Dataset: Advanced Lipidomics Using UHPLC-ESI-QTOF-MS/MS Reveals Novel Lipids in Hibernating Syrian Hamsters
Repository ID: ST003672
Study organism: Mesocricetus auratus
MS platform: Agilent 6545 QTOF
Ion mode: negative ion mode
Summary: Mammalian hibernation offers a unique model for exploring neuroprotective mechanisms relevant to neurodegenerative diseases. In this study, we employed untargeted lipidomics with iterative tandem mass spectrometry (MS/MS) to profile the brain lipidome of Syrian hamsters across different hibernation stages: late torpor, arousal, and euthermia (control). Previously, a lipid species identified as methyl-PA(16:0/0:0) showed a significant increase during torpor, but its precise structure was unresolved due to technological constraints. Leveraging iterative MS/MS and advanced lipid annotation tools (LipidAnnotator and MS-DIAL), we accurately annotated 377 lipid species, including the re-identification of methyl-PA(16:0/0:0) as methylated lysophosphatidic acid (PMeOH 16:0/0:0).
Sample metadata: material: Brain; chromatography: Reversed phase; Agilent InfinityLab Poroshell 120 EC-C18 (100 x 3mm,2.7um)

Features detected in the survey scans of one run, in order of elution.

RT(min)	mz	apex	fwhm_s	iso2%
1.23	405.2850	8.3e2	9	-
1.25	265.1469	2.9e3	5	-
1.25	289.0866	1.1e3	8	-
1.26	185.1543	1.7e3	5	-
1.26	320.2315	6.4e2	9	-
1.28	208.0979	1.7e3	4	-
1.28	243.1963	8.3e2	8	-
1.30	451.3245	6.2e2	9	-
1.31	465.3071	4.6e2	25	-
1.33	319.2276	2.2e3	11	-
1.33	389.2560	1.8e3	5	-
1.33	507.3317	6.7e2	15	-
1.34	400.3059	1.3e3	5	-
1.34	257.2383	5.0e2	10	-
1.34	523.3242	4.8e2	26	-
1.36	429.2981	1.8e3	4	-
1.36	395.2391	1.4e3	10	-
1.36	279.2324	5.1e2	12	-
1.38	379.2460	1.9e3	5	-
1.38	377.2317	9.9e2	7	-
1.38	416.3010	4.8e2	14	-
1.38	239.0671	4.4e2	24	-
1.39	101.0601	4.5e2	7	-
1.41	309.1734	9.1e2	11	-
1.41	597.3030	5.6e2	8	-
1.41	611.3183	5.5e2	5	-
1.43	685.3198	1.2e3	5	-
1.44	311.1679	2.5e3	11	-
1.44	317.2118	2.2e3	5	-
1.44	522.3187	1.1e3	5	-
1.44	299.2565	1.1e3	15	-
1.44	538.3146	8.9e2	11	-
1.44	311.2585	8.8e2	12	-
1.44	315.2515	7.1e2	6	-
1.44	433.2959	6.0e2	6	-
1.44	485.3106	4.8e2	11	-
1.46	415.2713	2.5e3	6	-
1.46	309.2068	6.7e2	11	-
1.48	494.2877	1.0e3	5	-
1.48	427.2727	4.3e2	8	-
1.49	271.2274	1.9e3	4	-
1.49	594.3055	5.7e2	4	-
1.49	322.2461	5.1e2	20	-
1.51	400.3053	1.3e3	7	-
1.51	367.2486	1.0e3	13	-
1.51	520.3039	6.5e2	13	-
1.53	429.2860	7.8e2	6	-
1.53	509.3473	6.0e2	33	-
1.53	608.3203	4.3e2	4	-
1.55	666.0586	1.4e3	9	-
1.55	309.2429	6.7e2	10	-
1.55	287.2225	5.8e2	7	-
1.56	293.2118	3.4e3	6	-
1.58	523.2673	1.7e3	5	-
1.60	321.2433	2.5e3	14	-
1.62	384.2749	6.7e2	7	-
1.62	127.0755	4.9e2	11	-
1.62	620.3196	4.8e2	12	-
1.63	341.2689	3.0e3	15	-
1.63	271.2274	1.3e3	7	-
1.63	362.2911	1.0e3	4	-
1.63	461.2905	5.8e2	12	-
1.63	369.2639	4.5e2	19	-
1.65	225.1853	2.1e3	7	-
1.65	682.3912	6.8e2	4	-
1.65	493.3510	4.7e2	12	-
1.67	606.3032	7.2e2	4	-
1.67	448.3137	6.6e2	5	-
1.67	226.1637	6.1e2	119	-
1.67	668.3780	5.9e2	4	-
1.69	433.3160	2.2e3	13	18
1.69	678.3256	1.3e3	5	-
1.69	549.2819	1.1e3	5	-
1.69	650.3674	6.4e2	10	-
1.69	315.2534	5.7e2	14	-
1.70	342.2722	8.5e2	11	-
1.70	353.2326	5.9e2	7	-
1.72	366.2638	2.6e3	4	-
1.72	551.2983	1.4e3	5	-
1.72	432.3043	1.1e3	11	-
1.72	664.3815	4.4e2	7	-
1.74	293.1776	1.1e3	8	-
1.74	221.1541	9.4e2	4	-
1.74	449.3133	8.3e2	7	-
1.74	410.2903	7.7e2	6	-
1.76	563.2983	2.6e3	5	27
1.76	626.3302	1.0e3	4	-
1.76	329.2311	6.1e2	11	-
1.78	429.2990	1.2e3	5	-
1.78	389.2905	7.2e2	16	-
1.78	421.2352	7.1e2	11	-
1.79	325.2382	2.7e3	5	-
1.79	431.2809	2.6e3	4	-
1.79	497.3254	1.8e3	4	-
1.79	381.2644	8.3e2	17	-
1.81	594.3407	2.9e3	5	-
1.81	124.9660	8.0e2	86	-
1.81	787.3878	7.7e2	4	-
1.81	99.0228	4.6e2	22	-
1.83	459.3109	1.7e3	4	-
1.85	577.3135	9.5e2	4	-
1.85	690.3595	8.7e2	4	-
1.85	531.3293	8.5e2	5	-
1.85	477.3198	7.2e2	4	-
1.85	317.2299	6.3e2	9	-
1.86	319.2291	6.8e2	13	-
1.86	415.3064	5.6e2	8	-
1.88	579.3294	9.9e2	4	-
1.88	119.9236	5.6e2	27	-
1.88	207.1392	4.7e2	32	-
1.88	448.3148	4.7e2	15	-
1.90	392.2802	2.8e3	6	-
1.90	650.4028	1.2e3	4	-
1.90	326.2695	1.1e3	4	-
1.90	450.2613	9.7e2	6	-
1.90	680.3418	9.0e2	7	-
1.90	282.9570	8.8e2	60	-
1.90	102.9646	7.6e2	27	-
1.90	475.3262	4.4e2	16	-
1.91	417.2870	2.0e3	5	-
1.91	362.2368	1.9e3	5	-
1.91	698.3512	1.0e3	7	-
1.91	377.2312	4.9e2	4	-
1.93	339.2529	1.4e3	9	-
1.93	101.9667	1.0e3	112	-
1.93	417.3209	7.3e2	125	-
1.97	566.3097	3.4e3	5	-
1.97	574.2757	9.5e2	5	-
1.98	636.3872	1.1e3	5	-
1.98	407.3156	1.0e3	5	-
1.98	285.2434	5.9e2	4	-
2.00	431.3025	2.9e3	6	-
2.00	369.2638	1.0e3	12	-
2.00	593.3437	1.0e3	4	-
2.00	445.2950	9.5e2	4	-
2.00	634.3712	7.1e2	5	-
2.00	364.9601	4.6e2	82	-
2.00	446.9633	4.5e2	30	-
2.00	206.9359	4.3e2	18	-
2.02	239.2014	2.3e3	6	-
2.02	123.9685	1.4e3	56	-
2.02	373.2707	1.2e3	5	-
2.02	433.3179	1.2e3	5	-
2.02	351.2902	7.7e2	3	-
2.02	353.2325	6.0e2	4	-
2.02	344.2483	5.4e2	10	-
2.04	447.3106	1.9e3	6	-
2.04	571.2888	1.4e3	4	-
2.04	524.2780	1.0e3	4	-
2.04	337.2036	6.4e2	4	-
2.06	225.1604	2.9e3	140	-
2.06	664.4188	9.8e2	4	-
2.06	394.2960	6.7e2	5	-
2.06	367.2489	6.0e2	7	-
2.06	251.2373	5.5e2	15	-
2.07	343.2467	1.6e3	11	-
2.07	387.0253	5.8e2	22	-
2.09	352.2857	2.4e3	6	-
2.09	650.4031	2.1e3	5	-
2.09	500.2778	1.0e3	4	-
2.09	388.2524	1.0e3	5	-
2.09	735.3331	7.5e2	4	-
2.09	380.2796	5.2e2	5	-
2.11	168.9719	3.4e3	117	-
2.11	592.3250	1.5e3	6	-
2.11	578.3097	1.1e3	6	-
2.11	367.2844	7.8e2	11	-
2.11	531.3288	6.2e2	6	-
2.11	382.2959	6.1e2	4	-
2.11	459.3308	5.6e2	10	-
2.11	325.2380	5.6e2	12	-
2.13	405.2860	5.8e2	4	-
2.14	379.2466	5.4e2	17	-
2.14	79.9649	4.5e2	6	-
2.16	368.2817	1.2e3	6	-
2.16	664.3468	6.1e2	12	-
2.18	506.2880	3.5e3	5	-
2.18	340.2856	3.0e3	5	-
2.18	293.2112	1.5e3	6	-
2.18	299.2580	1.3e3	5	-
2.18	638.3303	1.2e3	7	-
2.18	151.0260	7.2e2	11	-
2.18	411.2747	6.4e2	15	-
2.18	185.1536	4.4e2	12	-
2.20	664.4190	3.1e3	5	-
2.20	646.2967	1.8e3	6	-
2.20	622.3358	1.5e3	6	-
2.20	668.2782	9.8e2	6	-
2.20	597.3036	6.3e2	4	-
2.20	402.2328	4.8e2	5	-
2.21	494.2892	5.1e2	4	-
2.21	117.0186	5.0e2	20	-
2.21	619.3267	4.4e2	4	-
2.23	399.2842	2.1e3	4	-
2.23	522.2834	1.8e3	6	-
2.23	340.2515	5.8e2	4	-
2.23	337.2367	5.4e2	15	-
2.25	423.2509	3.0e3	4	-
2.25	536.2989	1.5e3	4	-
2.25	636.3521	1.2e3	6	-
